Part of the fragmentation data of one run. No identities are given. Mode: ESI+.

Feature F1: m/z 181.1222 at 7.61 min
> 25 %: 121.101; 107.086; 149.096. 5–25 %: 105.070; 93.070; 79.054; 181.122; 131.086; 140.068. ≤ 5 %: 163.112.

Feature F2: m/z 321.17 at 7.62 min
> 25 %: 321.167. 5–25 %: 303.158; 289.143; 257.153; 285.148; 157.101; 303.194; 121.101; 201.127. ≤ 5 %: 261.148.

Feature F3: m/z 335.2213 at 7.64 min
> 25 %: 177.164; 121.101; 107.086; 95.086; 109.101; 335.220; 93.070; 81.070; 317.174; 135.117.

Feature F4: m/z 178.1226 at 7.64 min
> 25 %: 178.123; 119.049. 5–25 %: 91.054.

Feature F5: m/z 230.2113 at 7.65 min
> 25 %: 177.164; 195.174; 97.101; 95.086; 121.101; 83.086; 212.201; 135.117; 81.070. 5–25 %: 107.086.

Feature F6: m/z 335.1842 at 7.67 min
> 25 %: 335.183; 317.174. 5–25 %: 121.101; 95.085; 271.169; 317.211; 171.117; 93.070; 145.101; 299.163.

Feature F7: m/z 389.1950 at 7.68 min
> 25 %: 389.194. 5–25 %: 371.185; 357.170; 325.179. ≤ 5 %: 119.086; 159.117; 157.101; 283.169; 95.085; 343.191.

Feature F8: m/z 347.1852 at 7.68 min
> 25 %: 347.184. 5–25 %: 329.175; 107.086; 301.179; 283.169; 269.153; 311.162; 105.070; 109.101; 119.086.

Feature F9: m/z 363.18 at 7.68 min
> 25 %: 363.177. 5–25 %: 345.168; 299.165; 317.174; 327.157; 257.153; 271.170; 327.195; 171.117; 95.085.

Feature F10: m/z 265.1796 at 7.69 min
> 25 %: 265.180; 247.169; 205.159; 219.174; 159.117; 201.164. 5–25 %: 145.101; 191.107; 205.122; 119.085.

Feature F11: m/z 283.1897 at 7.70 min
> 25 %: 265.180; 247.169; 219.175; 205.159. 5–25 %: 145.101; 201.164; 159.117; 149.096; 191.107; 121.101.

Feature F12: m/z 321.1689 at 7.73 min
> 25 %: 321.168; 303.158. 5–25 %: 275.163; 257.153; 145.102; 289.105; 303.195; 187.112; 215.143; 133.101.

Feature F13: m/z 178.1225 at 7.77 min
> 25 %: 178.123; 119.049. 5–25 %: 91.054. ≤ 5 %: 88.022.

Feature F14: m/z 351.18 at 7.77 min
> 25 %: 351.178; 333.169; 287.164; 315.158; 107.086. 5–25 %: 121.101; 95.086; 323.057; 333.205; 305.173.

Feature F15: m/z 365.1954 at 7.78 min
> 25 %: 365.194; 347.184. 5–25 %: 301.179; 121.101; 173.133; 95.085; 171.117; 329.174; 283.169; 157.101.

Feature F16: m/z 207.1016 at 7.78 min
> 25 %: 189.091; 207.102. 5–25 %: 147.081; 161.096; 119.086; 133.101; 105.070; 179.071; 99.044; 165.114.

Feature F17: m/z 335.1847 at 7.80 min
> 25 %: 335.183; 317.175. 5–25 %: 289.180; 271.169; 299.200; 159.117; 317.211; 299.164; 109.101; 171.117.

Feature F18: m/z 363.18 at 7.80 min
> 25 %: 363.178; 345.169; 317.174. 5–25 %: 299.164; 327.159; 149.024; 95.085; 285.148; 253.160; 345.206.

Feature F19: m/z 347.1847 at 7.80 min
> 25 %: 347.183. 5–25 %: 329.174; 283.169; 213.128; 301.180; 157.102; 121.101; 185.133; 241.160; 311.164.

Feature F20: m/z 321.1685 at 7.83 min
> 25 %: 321.167. 5–25 %: 303.158; 257.153; 285.148; 275.164; 107.086; 215.144; 147.117; 81.070; 303.195.

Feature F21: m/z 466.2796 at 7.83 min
> 25 %: 448.270; 466.281. 5–25 %: 102.055; 84.045; 234.149; 142.086; 124.076; 222.149. ≤ 5 %: 119.086; 85.065.

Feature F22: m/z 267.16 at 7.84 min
> 25 %: 249.149; 267.158; 217.123; 193.123; 135.080; 189.127; 235.133; 207.138; 175.112; 222.185.

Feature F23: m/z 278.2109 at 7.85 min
> 25 %: 278.211; 95.086; 93.070. 5–25 %: 81.070; 109.101; 260.200; 121.101; 191.179; 135.117; 147.117.

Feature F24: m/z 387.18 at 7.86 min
> 25 %: 387.177. 5–25 %: 369.206; 369.168. ≤ 5 %: 323.201; 325.216; 95.085; 327.193; 323.163; 355.152; 121.101.

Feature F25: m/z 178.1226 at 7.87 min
> 25 %: 178.123; 119.049. 5–25 %: 91.054. ≤ 5 %: 88.022.

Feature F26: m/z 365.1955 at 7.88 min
> 25 %: 365.193; 347.186; 301.179; 107.085. 5–25 %: 329.174; 159.117; 283.169; 133.101; 173.133; 319.190.

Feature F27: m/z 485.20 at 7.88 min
> 25 %: 485.195; 295.114. 5–25 %: 313.126; 213.073; 381.153; 281.099; 399.165; 209.079; 195.063. ≤ 5 %: 230.148.

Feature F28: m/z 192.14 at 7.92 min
> 25 %: 192.138; 119.049; 128.019. 5–25 %: 133.065; 110.009. ≤ 5 %: 105.070; 100.076; 100.024; 146.060; 146.030.

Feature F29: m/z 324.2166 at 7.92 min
> 25 %: 151.075; 109.101; 109.065. 5–25 %: 289.180; 137.096; 233.118. ≤ 5 %: 231.138; 95.049; 155.107; 127.112.

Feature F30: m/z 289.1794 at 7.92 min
> 25 %: 151.076; 109.065. 5–25 %: 289.179; 90.977; 95.049; 109.101; 175.076; 203.143; 187.148; 233.118.

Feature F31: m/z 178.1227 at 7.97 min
> 25 %: 178.123; 119.049. 5–25 %: 91.054. ≤ 5 %: 88.022.

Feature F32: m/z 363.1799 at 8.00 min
> 25 %: 363.178; 345.169. 5–25 %: 299.163; 317.174; 345.207; 149.024; 303.157; 327.160; 271.168; 95.086.

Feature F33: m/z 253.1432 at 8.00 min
> 25 %: 235.133; 253.143; 193.122; 217.123; 209.096; 189.127; 159.117; 135.081; 175.112; 133.102.

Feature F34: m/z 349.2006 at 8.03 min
> 25 %: 349.200; 331.191. 5–25 %: 285.184; 151.075; 188.034; 157.101; 331.153; 107.086; 271.169; 313.178.

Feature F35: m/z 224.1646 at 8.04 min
> 25 %: 224.165; 206.154; 164.107. 5–25 %: 165.055; 93.070; 178.122; 152.107; 163.099. ≤ 5 %: 121.065; 155.975.

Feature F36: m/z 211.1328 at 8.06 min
> 25 %: 135.080; 179.107; 147.081. 5–25 %: 211.132; 137.096; 165.091; 119.086; 149.096; 93.070. ≤ 5 %: 109.101.

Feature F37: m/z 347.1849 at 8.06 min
> 25 %: 347.184; 291.122. 5–25 %: 329.174; 283.169; 301.179; 107.086; 171.117; 205.122; 95.085; 287.164.

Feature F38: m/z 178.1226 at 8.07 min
> 25 %: 178.123; 119.049. 5–25 %: 91.054.

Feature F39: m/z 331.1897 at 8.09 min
> 25 %: 331.190; 203.107. 5–25 %: 313.179; 239.179; 285.184; 215.107; 157.102; 295.134; 185.132; 121.101.

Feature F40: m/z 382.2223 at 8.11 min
> 25 %: 347.186; 365.197; 301.180. 5–25 %: 319.190; 273.184; 291.195; 195.138; 283.169; 147.117; 125.060.

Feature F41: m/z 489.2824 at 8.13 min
> 25 %: 489.284; 401.230. 5–25 %: 429.259; 341.209. ≤ 5 %: 471.238; 121.102; 119.086; 133.101; 157.101; 404.750.

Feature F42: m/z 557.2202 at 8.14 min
> 25 %: 557.219; 281.099. 5–25 %: 195.063; 367.136; 299.110; 385.147; 213.073; 453.176; 471.181. ≤ 5 %: 539.272.

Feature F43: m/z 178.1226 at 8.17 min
> 25 %: 178.123; 119.049. 5–25 %: 91.054. ≤ 5 %: 88.022.

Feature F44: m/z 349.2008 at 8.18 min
> 25 %: 349.200; 331.190. 5–25 %: 121.101; 285.185; 313.178; 331.154; 257.154; 95.086; 81.070; 133.102.

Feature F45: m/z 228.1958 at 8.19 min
> 25 %: 95.086; 175.148; 109.101; 81.070; 193.159; 83.086; 97.101. 5–25 %: 133.101; 119.086; 228.197.

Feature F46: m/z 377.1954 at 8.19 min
> 25 %: 377.193. 5–25 %: 359.184; 81.070; 313.181; 345.169; 299.165; 271.134; 107.085; 109.102; 187.147.

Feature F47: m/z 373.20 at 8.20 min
> 25 %: 373.200. 5–25 %: 327.194; 355.191. ≤ 5 %: 109.065; 157.101; 355.152; 159.116; 222.203; 201.089; 121.065.

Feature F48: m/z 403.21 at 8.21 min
> 25 %: 270.243; 403.213. 5–25 %: 123.080; 357.206; 225.164; 135.080. ≤ 5 %: 297.187; 119.085; 93.070; 371.146.

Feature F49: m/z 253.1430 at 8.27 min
> 25 %: 221.118; 175.112. 5–25 %: 193.122; 85.029; 235.132; 161.096; 133.101; 253.142; 119.086; 147.117.

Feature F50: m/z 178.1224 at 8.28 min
> 25 %: 178.123; 119.049. 5–25 %: 91.054.

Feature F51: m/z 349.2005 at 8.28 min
> 25 %: 349.199; 331.190. 5–25 %: 285.184; 313.179; 119.086; 331.153; 185.133; 131.086; 107.085; 133.101.

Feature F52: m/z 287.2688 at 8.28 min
> 25 %: 226.217. 5–25 %: 287.268; 270.243. ≤ 5 %: 171.117; 107.086; 81.071; 159.118; 149.133; 88.077; 157.102.

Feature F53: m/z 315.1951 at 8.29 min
> 25 %: 315.194; 149.060. 5–25 %: 297.186; 223.112; 161.132; 269.190; 195.117; 159.117; 109.101; 171.116.

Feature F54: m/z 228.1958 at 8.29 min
> 25 %: 95.086; 175.148; 109.101; 81.070; 83.086; 193.159; 97.101. 5–25 %: 133.101; 119.086; 228.196.

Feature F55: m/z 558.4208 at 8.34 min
> 25 %: 117.091; 175.133. 5–25 %: 233.175; 447.349; 115.075. ≤ 5 %: 99.081; 541.393; 97.065; 101.096; 278.805.

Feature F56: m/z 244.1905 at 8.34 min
> 25 %: 212.165; 149.133. 5–25 %: 166.159; 167.143; 83.086; 93.070; 81.070; 194.154; 159.117; 107.086.

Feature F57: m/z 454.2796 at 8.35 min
> 25 %: 359.222; 239.143. 5–25 %: 299.200; 281.190; 197.132; 187.112; 211.148; 257.154; 85.065; 257.191.

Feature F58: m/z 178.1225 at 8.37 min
> 25 %: 178.123; 119.049. 5–25 %: 91.054. ≤ 5 %: 88.022.

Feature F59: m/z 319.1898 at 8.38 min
> 25 %: 319.189; 119.086; 203.143; 301.180; 185.132; 159.117. 5–25 %: 157.102; 301.216; 121.101; 173.133.

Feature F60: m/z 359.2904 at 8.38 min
> 25 %: 115.087. 5–25 %: 341.280; 323.268; 116.071; 359.288. ≤ 5 %: 305.259; 157.098; 197.133; 141.066; 341.172.

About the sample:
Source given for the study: environmental samples
MS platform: Q Exactive
Material: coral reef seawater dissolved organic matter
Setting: coral reef
Extract: PPL solid phase extraction
Data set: Coral Reef DOM - HRAMP
